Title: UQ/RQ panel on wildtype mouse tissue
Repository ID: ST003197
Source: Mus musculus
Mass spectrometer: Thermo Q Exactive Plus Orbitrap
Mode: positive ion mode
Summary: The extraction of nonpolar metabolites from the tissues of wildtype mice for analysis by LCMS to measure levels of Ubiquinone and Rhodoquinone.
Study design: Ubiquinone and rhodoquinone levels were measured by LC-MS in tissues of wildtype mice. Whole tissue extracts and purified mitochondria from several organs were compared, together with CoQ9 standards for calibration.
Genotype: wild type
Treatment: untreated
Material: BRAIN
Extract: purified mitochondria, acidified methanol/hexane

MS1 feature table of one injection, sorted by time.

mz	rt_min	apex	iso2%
805.573	1.83	4.7e4	-
863.505	1.83	7.9e4	-
824.608	1.83	5.8e4	-
911.552	1.83	7.8e4	-
814.669	1.83	1.1e5	-
880.518	1.83	6.3e4	-
817.549	1.84	5.4e4	-
821.580	1.84	5.2e4	-
803.559	1.84	6.2e4	-
772.074	1.84	5.0e4	-
823.548	1.84	4.5e4	-
877.548	1.84	7.7e4	-
880.499	1.84	6.8e4	-
912.551	1.84	5.5e4	-
893.479	1.84	4.2e4	-
886.545	1.84	8.4e4	-
848.569	1.85	7.8e4	-
845.535	1.85	7.7e4	-
818.531	1.85	8.7e4	-
773.567	1.85	4.3e4	-
797.586	1.86	9.1e4	-
804.580	1.86	9.1e4	-
821.574	1.86	4.6e4	-
852.500	1.86	7.6e4	-
890.465	1.86	7.0e4	-
878.540	1.87	5.7e4	-
749.591	1.87	5.3e4	-
788.047	1.87	5.2e4	-
848.558	1.87	8.8e4	-
773.555	1.87	4.5e4	-
772.577	1.88	1.1e5	-
868.500	1.88	4.1e4	-
821.584	1.88	5.1e4	-
903.565	1.88	4.4e4	-
775.532	1.88	1.3e5	-
864.525	1.88	5.6e4	-
891.463	1.88	4.7e4	-
761.958	1.88	4.2e4	-
814.669	1.89	1.0e5	-
848.566	1.89	1.0e5	-
655.564	1.89	5.0e4	-
759.072	1.89	5.0e4	-
874.487	1.89	1.0e5	-
857.587	1.89	8.7e4	-
824.610	1.89	5.9e4	-
880.502	1.89	8.8e4	-
724.525	1.89	1.3e5	-
749.576	1.89	7.2e4	-
821.573	1.89	4.6e4	-
814.686	1.90	1.0e5	-
903.580	1.90	4.2e4	-
775.554	1.90	1.3e5	-
880.512	1.90	7.9e4	-
868.518	1.90	4.3e4	-
819.532	1.90	4.3e4	-
738.580	1.91	8.7e4	-
735.847	1.91	6.5e4	-
846.533	1.91	4.8e4	-
831.555	1.91	4.7e4	-
783.057	1.91	4.2e4	-
861.491	1.91	1.2e5	-
842.573	1.91	6.7e4	-
759.072	1.91	4.2e4	-
610.185	1.91	4.7e4	-
823.539	1.91	4.6e4	-
886.549	1.91	8.2e4	-
893.474	1.91	5.1e4	-
918.537	1.92	5.7e4	-
900.559	1.92	5.6e4	-
852.501	1.92	6.2e4	-
857.590	1.92	8.3e4	-
862.514	1.92	8.0e4	-
829.552	1.92	7.6e4	-
818.532	1.92	6.9e4	-
851.541	1.92	5.3e4	-
891.465	1.92	4.5e4	-
759.579	1.93	1.6e5	-
912.550	1.93	5.7e4	-
772.579	1.93	1.2e5	-
814.687	1.93	9.8e4	-
761.819	1.93	9.4e4	-
805.562	1.93	5.4e4	-
824.608	1.94	5.9e4	-
849.547	1.94	5.2e4	-
735.847	1.94	6.2e4	-
821.580	1.94	5.9e4	-
863.521	1.94	6.7e4	-
891.469	1.94	4.8e4	-
797.585	1.95	9.6e4	-
823.546	1.95	4.5e4	-
758.221	1.95	9.1e4	-
903.579	1.95	4.4e4	-
941.484	1.95	4.7e4	-
850.560	1.96	1.1e5	-
760.957	1.96	9.0e4	-
862.528	1.96	9.0e4	-
889.579	1.96	1.1e5	-
853.491	1.96	4.8e4	-
759.587	1.96	1.4e5	-
886.541	1.96	7.6e4	-
788.045	1.96	6.8e4	-
912.551	1.96	4.9e4	-
851.543	1.97	6.7e4	-
842.558	1.97	5.6e4	-
891.460	1.97	4.4e4	-
880.506	1.98	9.0e4	-
878.544	1.98	5.3e4	-
654.552	1.98	4.4e4	-
848.553	1.98	8.9e4	-
928.598	1.98	4.3e4	-
824.618	1.98	4.3e4	-
834.255	1.99	4.4e4	-
862.526	1.99	8.0e4	-
824.607	1.99	5.8e4	-
823.542	1.99	4.2e4	-
901.551	1.99	4.4e4	-
721.564	1.99	8.2e4	-
878.540	1.99	6.1e4	-
803.559	1.99	5.0e4	-
814.668	2.00	1.1e5	-
868.515	2.00	5.0e4	-
893.467	2.00	4.3e4	-
861.494	2.00	9.6e4	-
797.592	2.00	8.9e4	-
818.534	2.00	6.8e4	-
821.574	2.00	5.1e4	-
748.583	2.01	1.6e5	-
773.555	2.01	5.2e4	-
892.488	2.01	5.0e4	-
824.608	2.01	5.6e4	-
805.565	2.01	5.6e4	-
854.546	2.01	4.9e4	-
821.583	2.01	5.7e4	-
910.539	2.01	1.2e5	-
880.503	2.01	1.0e5	-
889.570	2.02	8.2e4	-
864.519	2.02	4.9e4	-
877.557	2.02	9.9e4	-
918.537	2.02	5.2e4	-
721.566	2.03	6.7e4	-
878.534	2.03	5.7e4	-
783.052	2.03	4.0e4	-
863.514	2.03	5.7e4	-
772.582	2.03	1.3e5	-
912.561	2.04	6.0e4	-
749.589	2.04	7.9e4	-
868.525	2.05	4.4e4	-
816.554	2.05	7.2e4	-
655.563	2.05	5.3e4	-
788.048	2.05	4.5e4	-
918.540	2.05	5.2e4	-
804.561	2.05	9.4e4	-
842.574	2.05	6.3e4	-
878.546	2.05	5.6e4	-
735.847	2.05	6.5e4	-
767.053	2.05	4.2e4	-
861.493	2.06	9.1e4	-
891.457	2.06	4.2e4	-
928.600	2.06	4.1e4	-
721.571	2.06	6.5e4	-
780.053	2.07	6.2e4	-
761.958	2.07	4.3e4	-
901.542	2.07	4.2e4	-
803.561	2.07	4.2e4	-
821.573	2.07	6.5e4	-
797.587	2.07	9.8e4	-
600.506	2.07	6.2e4	-
773.545	2.08	5.2e4	-
654.551	2.08	4.2e4	-
772.560	2.08	1.3e5	-
775.554	2.08	1.2e5	-
749.590	2.08	8.0e4	-
818.531	2.08	7.5e4	-
822.559	2.08	7.1e4	-
862.530	2.08	6.1e4	-
655.563	2.08	5.2e4	-
820.588	2.08	1.2e5	-
822.549	2.08	9.1e4	-
830.557	2.08	7.5e4	-
620.438	2.08	4.3e4	-
850.562	2.09	1.0e5	-
818.543	2.09	6.1e4	-
851.542	2.09	5.9e4	-
941.487	2.09	5.1e4	-
852.503	2.09	6.5e4	-
864.530	2.09	5.6e4	-
878.540	2.10	5.4e4	-
833.240	2.10	4.6e4	-
846.537	2.10	4.7e4	-
886.545	2.10	9.9e4	-
912.563	2.10	5.5e4	-
893.474	2.10	4.7e4	-
772.573	2.10	1.6e5	-
749.585	2.10	7.0e4	-
735.846	2.10	6.9e4	-
863.521	2.10	6.0e4	-
824.617	2.10	4.9e4	-
814.683	2.11	1.1e5	-
889.580	2.11	9.6e4	-
802.558	2.11	8.4e4	-
